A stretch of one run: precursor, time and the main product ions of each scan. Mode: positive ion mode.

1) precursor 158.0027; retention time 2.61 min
78.997	8
97.008	44
106.992	43
125.002	100

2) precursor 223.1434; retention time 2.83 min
84.960	7
113.964	12
141.959	10
155.975	12
159.969	9
176.980	100
177.006	7
177.957	8
181.134	7
194.991	18
195.149	9
199.996	88
201.006	8
223.144	9

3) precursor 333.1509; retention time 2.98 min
84.960	3
106.934	2
135.003	25
149.060	3
206.247	3
227.200	19
264.930	2
264.961	3
274.304	2
293.891	3
297.899	3
319.381	4
320.886	3
333.151	100

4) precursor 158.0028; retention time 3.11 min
78.997	8
97.007	43
106.992	43
125.002	100

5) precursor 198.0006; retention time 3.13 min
84.960	6
106.992	6
125.002	15
156.974	7
158.003	7
174.985	100
198.001	33

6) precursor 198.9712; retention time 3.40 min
84.960	18
97.008	15
106.992	35
125.002	85
156.974	7
158.003	35
174.985	100
175.955	11
175.984	8
176.013	23
176.980	13
184.960	7

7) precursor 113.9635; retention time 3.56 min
56.965	5
70.029	7
71.029	100
72.937	52
80.034	21
84.960	10
90.948	22
96.008	4
96.081	4
100.024	5
108.958	5
113.964	6

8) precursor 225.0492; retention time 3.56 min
84.960	17
113.963	4
143.997	6
156.011	6
161.047	16
162.007	22
170.052	10
174.984	11
184.969	100
193.028	13
193.946	17
202.033	14
202.951	6
207.986	12

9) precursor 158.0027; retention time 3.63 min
78.997	8
97.007	45
106.992	43
125.002	100

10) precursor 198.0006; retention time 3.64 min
84.960	7
106.992	11
125.002	23
156.974	7
158.003	10
174.985	100
175.955	4
176.013	5
198.001	36

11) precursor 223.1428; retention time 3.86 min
84.960	6
113.964	15
131.974	6
141.958	9
155.975	10
159.969	11
176.980	100
177.956	7
181.134	7
194.991	16
195.149	7
199.996	88
200.972	8
223.143	7

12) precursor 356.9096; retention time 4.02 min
90.977	100
220.934	64
288.922	24
320.860	10

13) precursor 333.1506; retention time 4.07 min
84.061	2
84.081	2
84.960	3
135.003	33
149.060	9
227.200	22
333.151	100

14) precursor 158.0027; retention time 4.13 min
78.997	8
97.008	45
106.992	41
125.002	100

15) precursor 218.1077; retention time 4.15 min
84.960	17
102.970	6
154.942	6
163.962	5
172.953	17
180.931	9
183.942	6
191.942	9
199.997	7
200.128	100
200.164	6
200.926	5
201.132	8
218.108	30

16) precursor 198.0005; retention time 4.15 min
84.960	7
97.007	5
106.992	16
125.002	36
156.974	7
158.003	17
174.985	100
175.955	5
176.013	10
198.001	39

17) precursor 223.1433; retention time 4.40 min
113.964	16
131.974	6
141.959	11
155.975	12
159.969	15
176.980	100
177.956	6
181.133	6
194.991	17
195.149	9
199.996	90
200.973	6
200.997	5
223.144	6

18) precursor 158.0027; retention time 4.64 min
78.997	8
97.008	45
102.091	7
106.992	40
125.002	100

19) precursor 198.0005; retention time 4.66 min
84.960	11
97.008	9
106.992	23
125.002	58
156.974	8
158.003	23
174.985	100
175.956	7
176.013	16
198.001	39

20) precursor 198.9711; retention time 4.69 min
74.097	5
84.960	16
97.008	17
106.992	45
125.002	100
158.003	45
174.985	39
175.955	8
176.013	23
176.981	8
184.961	5

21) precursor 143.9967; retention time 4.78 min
56.965	10
62.929	7
70.013	9
79.018	69
84.960	100
88.023	36
98.096	4
102.970	20
103.955	4
120.023	9
120.981	7
121.966	43
122.019	8

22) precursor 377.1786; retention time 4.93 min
86.096	4
102.091	12
103.094	3
202.107	3
227.200	51
228.205	3
233.161	3
273.314	4
290.896	48
291.909	3
307.764	3
308.906	37
312.905	3
377.178	100

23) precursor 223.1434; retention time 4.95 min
113.964	27
131.974	10
136.112	6
141.958	19
155.975	16
159.969	22
176.981	100
177.957	6
181.985	7
194.991	20
195.149	9
199.996	94
200.972	11
223.144	7

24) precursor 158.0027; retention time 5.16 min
78.997	8
97.008	44
106.992	41
112.112	5
125.002	100

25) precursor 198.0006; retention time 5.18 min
84.960	17
95.049	4
97.007	12
106.992	35
125.002	82
156.974	6
158.003	34
163.963	4
170.117	9
174.985	100
175.955	8
176.013	21
184.960	6
198.001	40

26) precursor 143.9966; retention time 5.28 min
56.965	14
62.929	9
70.013	16
79.018	100
84.960	80
88.023	45
98.096	5
102.970	18
103.955	5
120.023	6
120.981	7
121.966	58
122.019	8

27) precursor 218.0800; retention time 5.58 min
84.960	11
172.952	14
200.128	100
218.081	41

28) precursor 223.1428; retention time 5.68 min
90.977	8
113.964	36
131.974	14
141.958	17
155.975	26
159.969	27
176.981	95
177.956	11
181.134	9
194.991	22
195.149	9
199.996	100
200.972	16
223.143	14

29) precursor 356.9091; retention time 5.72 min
90.977	100
220.935	66
288.922	26
320.859	7

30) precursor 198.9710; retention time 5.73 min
74.097	10
84.960	13
97.008	16
100.075	5
106.992	39
125.002	100
128.951	6
158.003	43
174.985	18
175.955	5
176.013	23
176.981	8
184.961	4

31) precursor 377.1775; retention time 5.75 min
90.976	4
227.201	65
232.000	3
290.896	41
308.907	35
377.178	100

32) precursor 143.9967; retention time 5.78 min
56.965	12
62.929	8
70.013	15
79.018	100
84.960	52
88.023	43
98.096	5
102.970	12
103.955	5
120.981	6
121.966	53
122.019	6

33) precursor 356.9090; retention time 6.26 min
90.977	100
220.935	56
288.921	21
320.860	7

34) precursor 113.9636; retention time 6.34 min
70.029	4
71.029	100
72.937	5
80.034	21
100.024	5

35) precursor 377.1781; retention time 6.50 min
89.059	3
90.976	4
158.866	4
218.147	3
227.201	66
280.706	4
290.897	27
308.906	27
326.914	4
377.178	100

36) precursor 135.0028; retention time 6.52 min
56.965	11
71.029	55
80.034	24
84.960	100
92.950	4
100.006	10
102.971	19
111.020	5
116.071	5
120.981	6

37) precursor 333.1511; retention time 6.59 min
90.976	3
107.976	3
135.003	28
220.092	3
227.201	46
248.197	4
333.151	100

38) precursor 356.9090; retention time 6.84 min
90.977	100
220.934	54
288.921	18
320.860	10

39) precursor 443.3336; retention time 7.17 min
73.029	17
89.060	12
133.086	8
250.942	2
443.338	100

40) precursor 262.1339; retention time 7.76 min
90.977	42
262.134	100

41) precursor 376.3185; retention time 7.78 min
56.058	2
95.065	2
227.201	15
262.867	10
376.319	100

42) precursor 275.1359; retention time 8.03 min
57.070	5
62.093	6
88.076	10
275.137	100

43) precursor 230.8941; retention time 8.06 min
90.976	5
148.087	6
184.889	100
212.128	6

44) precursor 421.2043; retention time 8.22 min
52.986	4
80.948	8
90.977	11
97.022	5
146.982	7
219.172	5
225.154	5
227.201	43
232.104	5
284.814	10
375.151	6
394.734	5
421.201	100

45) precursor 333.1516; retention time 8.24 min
62.982	4
67.093	3
129.987	16
140.813	3
227.201	20
286.861	4
333.152	100

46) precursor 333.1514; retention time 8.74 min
50.081	2
62.982	2
76.013	2
90.976	3
129.987	21
184.888	3
197.977	2
227.200	5
291.904	3
309.878	3
333.151	100

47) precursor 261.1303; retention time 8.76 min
175.063	1
261.130	100

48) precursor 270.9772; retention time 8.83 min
124.087	6
135.003	100
169.150	6
178.159	6
184.889	57
230.079	7

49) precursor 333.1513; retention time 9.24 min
62.982	14
90.977	17
129.987	71
197.974	7
231.769	4
231.793	3
265.959	4
333.152	100

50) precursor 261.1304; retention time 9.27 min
175.063	1
261.131	100

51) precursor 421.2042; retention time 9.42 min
51.901	5
80.948	8
90.977	25
102.915	8
146.982	7
175.025	6
211.784	7
216.922	10
220.140	7
227.201	7
421.200	100

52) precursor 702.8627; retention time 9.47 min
90.977	38
158.964	40
226.951	100
294.938	6
362.927	7

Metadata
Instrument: Q Exactive
Study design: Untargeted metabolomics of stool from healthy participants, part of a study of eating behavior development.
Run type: blank
Method: C18 RP-UHPLC, Q Exactive, positive mode
Study: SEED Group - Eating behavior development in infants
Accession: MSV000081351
